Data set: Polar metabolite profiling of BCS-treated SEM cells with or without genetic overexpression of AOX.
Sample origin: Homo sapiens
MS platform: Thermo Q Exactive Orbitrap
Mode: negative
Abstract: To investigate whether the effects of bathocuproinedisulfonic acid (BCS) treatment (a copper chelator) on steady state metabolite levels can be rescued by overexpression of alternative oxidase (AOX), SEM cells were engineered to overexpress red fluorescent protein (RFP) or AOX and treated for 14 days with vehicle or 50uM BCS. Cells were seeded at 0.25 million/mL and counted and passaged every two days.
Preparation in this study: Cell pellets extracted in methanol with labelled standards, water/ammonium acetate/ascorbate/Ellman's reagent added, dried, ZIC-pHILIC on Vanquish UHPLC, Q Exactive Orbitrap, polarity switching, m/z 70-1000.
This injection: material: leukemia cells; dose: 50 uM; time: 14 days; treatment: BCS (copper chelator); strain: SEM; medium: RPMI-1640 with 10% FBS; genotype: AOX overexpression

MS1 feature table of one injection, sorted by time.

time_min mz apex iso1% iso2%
6.04 228.993 2.6e5 - -
6.04 113.991 2.3e5 - -
6.04 205.035 2.2e5 - -
6.04 175.013 1.2e5 - -
6.04 605.004 8.6e4 - -
6.04 583.061 7.5e4 - -
6.06 275.038 1.2e5 - -
6.06 193.024 2.3e5 - -
6.06 172.025 1.8e5 - -
6.06 394.761 1.7e5 - -
6.06 143.071 1.7e5 - -
6.06 162.041 1.4e5 - -
6.06 136.101 1.3e5 - -
6.06 103.040 1.0e5 - -
6.06 248.002 7.9e4 - -
6.08 365.036 5.7e5 23 -
6.08 395.050 1.1e5 - -
6.09 83.014 1.1e6 - -
6.09 364.052 8.8e5 - -
6.09 538.012 6.0e5 32 -
6.09 148.033 3.4e5 - -
6.09 427.054 2.8e5 - -
6.09 118.014 2.5e5 - -
6.09 247.011 2.4e5 - -
6.09 219.015 2.3e5 - -
6.09 418.043 2.2e5 - -
6.09 527.042 1.9e5 34 -
6.09 210.983 1.7e5 - -
6.09 389.053 1.6e5 - -
6.09 288.041 1.4e5 - -
6.09 100.004 1.4e5 - -
6.09 72.993 1.4e5 - -
6.09 389.017 1.3e5 - -
6.09 415.009 1.3e5 - -
6.09 218.023 1.3e5 - -
6.09 277.943 1.3e5 - -
6.09 608.974 1.3e5 - -
6.09 372.026 1.3e5 - -
6.09 400.033 1.2e5 - -
6.09 218.031 1.1e5 - -
6.09 230.018 1.1e5 - -
6.09 517.211 9.3e4 - -
6.09 363.174 9.0e4 - -
6.09 480.071 7.9e4 - -
6.09 503.196 6.7e4 - -
6.11 135.030 1.1e6 - -
6.11 115.003 4.5e5 - -
6.11 84.332 2.5e5 - -
6.11 407.028 1.8e5 - -
6.11 87.885 1.7e5 - -
6.11 80.779 1.7e5 - -
6.11 271.035 1.2e5 - -
6.11 394.883 1.1e5 - -
6.11 142.014 1.0e5 - -
6.11 248.080 8.4e4 - -
6.11 371.066 7.3e4 - -
6.14 87.009 1.3e6 - -
6.14 229.976 3.3e5 - -
6.14 112.012 3.2e5 - -
6.14 573.031 1.9e5 - -
6.14 226.012 1.7e5 - -
6.14 564.021 1.4e5 - -
6.14 419.068 1.1e5 - -
6.14 384.098 1.0e5 - -
6.14 128.981 1.0e5 - -
6.14 322.981 9.5e4 - -
6.14 131.071 9.3e4 - -
6.14 90.750 7.0e4 - -
6.15 383.047 1.4e6 16 7
6.15 556.024 1.0e6 31 7
6.15 362.811 8.0e4 - -
6.16 192.023 9.1e5 - -
6.16 289.037 8.0e5 12 -
6.16 226.996 7.7e5 - -
6.16 408.046 5.3e5 - -
6.16 401.057 4.6e5 17 -
6.16 124.988 2.9e5 - -
6.16 100.012 2.7e5 - -
6.16 106.996 2.5e5 - -
6.16 226.018 2.2e5 - -
6.16 212.002 2.1e5 - -
6.16 154.996 2.1e5 - -
6.16 157.087 1.8e5 - -
6.16 135.971 1.6e5 - -
6.16 111.020 1.1e5 - -
6.16 469.010 1.1e5 - -
6.16 103.003 9.2e4 - -
6.16 626.954 8.5e4 - -
6.16 87.885 8.4e4 - -
6.16 247.025 8.3e4 - -
6.16 374.025 7.0e4 - -
6.18 321.046 1.6e5 - -
6.18 165.040 1.1e6 - -
6.18 154.014 2.9e5 - -
6.18 275.028 1.9e5 - -
6.18 88.988 1.6e5 - -
6.18 577.002 1.4e5 - -
6.18 509.033 1.3e5 - -
6.18 395.168 1.3e5 - -
6.18 216.030 1.0e5 - -
6.18 95.014 8.2e4 - -
6.18 156.030 6.9e4 - -
6.18 487.021 6.7e4 - -
6.21 87.009 1.0e6 - -
6.21 390.048 3.5e5 - -
6.21 316.040 3.5e5 - -
6.21 337.022 2.2e5 - -
6.21 163.025 1.8e5 - -
6.21 187.097 9.0e4 - -
6.21 281.015 7.5e4 - -
6.21 274.006 6.6e4 - -
6.23 197.977 1.4e5 - -
6.23 209.003 1.4e5 - -
6.23 762.969 1.4e5 - -
6.23 307.047 1.2e5 - -
6.23 405.048 1.2e5 - -
6.23 98.025 1.2e5 - -
6.23 169.087 1.1e5 - -
6.23 411.048 1.0e5 - -
6.23 265.148 8.8e4 - -
6.23 205.160 7.9e4 - -
6.23 290.040 7.7e4 - -
6.23 94.995 7.1e4 - -
6.26 780.952 3.9e5 - -
6.26 220.179 2.4e5 - -
6.26 198.986 1.8e5 - -
6.26 220.007 9.0e4 - -
6.26 291.008 8.0e4 - -
6.28 363.030 1.5e5 - -
6.28 217.020 1.0e6 - -
6.28 254.015 7.6e5 - -
6.28 363.016 2.4e5 - -
6.28 154.003 1.5e5 - -
6.28 185.155 1.1e5 - -
6.28 93.034 7.9e4 - -
6.28 185.118 7.9e4 - -
6.28 248.002 7.3e4 - -
6.31 152.035 7.2e4 - -
6.31 440.969 7.0e4 - -
6.31 200.020 6.9e4 - -
6.31 91.028 6.9e4 - -
6.31 333.019 6.2e4 - -
6.33 277.008 1.4e6 16 -
6.33 425.003 1.1e5 - -
6.33 382.984 7.2e4 - -
6.33 426.070 6.7e4 - -
6.33 277.018 3.7e5 - -
6.33 275.001 2.3e5 - -
6.33 199.097 9.0e4 - -
6.33 290.012 8.6e4 - -
6.33 127.076 7.0e4 - -
6.33 169.098 6.7e4 - -
6.33 95.014 6.7e4 - -
6.33 317.043 6.3e4 - -
6.36 148.044 3.0e5 - -
6.36 362.969 2.5e5 - -
6.36 153.990 1.3e5 - -
6.36 216.030 1.3e5 - -
6.36 131.035 1.1e5 - -
6.36 275.130 6.8e4 - -
6.36 124.022 6.7e4 - -
6.36 206.030 6.1e4 - -
6.38 363.039 1.6e5 - -
6.38 116.035 9.3e4 - -
6.38 159.066 8.5e4 - -
6.38 385.978 8.2e4 - -
6.38 172.142 7.1e4 - -
6.38 203.017 6.9e4 - -
6.40 335.050 6.2e4 - -
6.41 203.082 4.5e5 - -
6.41 187.022 3.4e5 - -
6.41 80.780 3.3e5 - -
6.41 236.004 2.1e5 - -
6.41 108.003 1.5e5 - -
6.41 156.996 1.2e5 - -
6.41 320.006 8.9e4 - -
6.41 111.020 8.0e4 - -
6.41 782.950 7.8e4 - -
6.41 363.177 7.4e4 - -
6.41 458.980 6.3e4 - -
6.43 154.057 7.0e5 - -
6.43 207.051 1.5e5 - -
6.43 158.127 1.1e5 - -
6.43 114.019 1.0e5 - -
6.43 275.134 7.6e4 - -
6.46 260.992 1.5e6 11 9
6.46 275.979 1.3e6 - -
6.46 273.976 1.1e6 - -
6.46 303.974 9.3e5 - -
6.46 276.987 7.9e5 - -
6.46 98.743 5.3e5 - -
6.46 261.981 4.8e5 - -
6.46 812.923 4.7e5 - -
6.46 154.984 4.2e5 - -
6.46 232.973 4.2e5 - -
6.46 151.981 4.1e5 - -
6.46 395.171 4.0e5 - -
6.46 408.059 3.8e5 - -
6.46 171.987 3.2e5 - -
6.46 394.752 2.4e5 - -
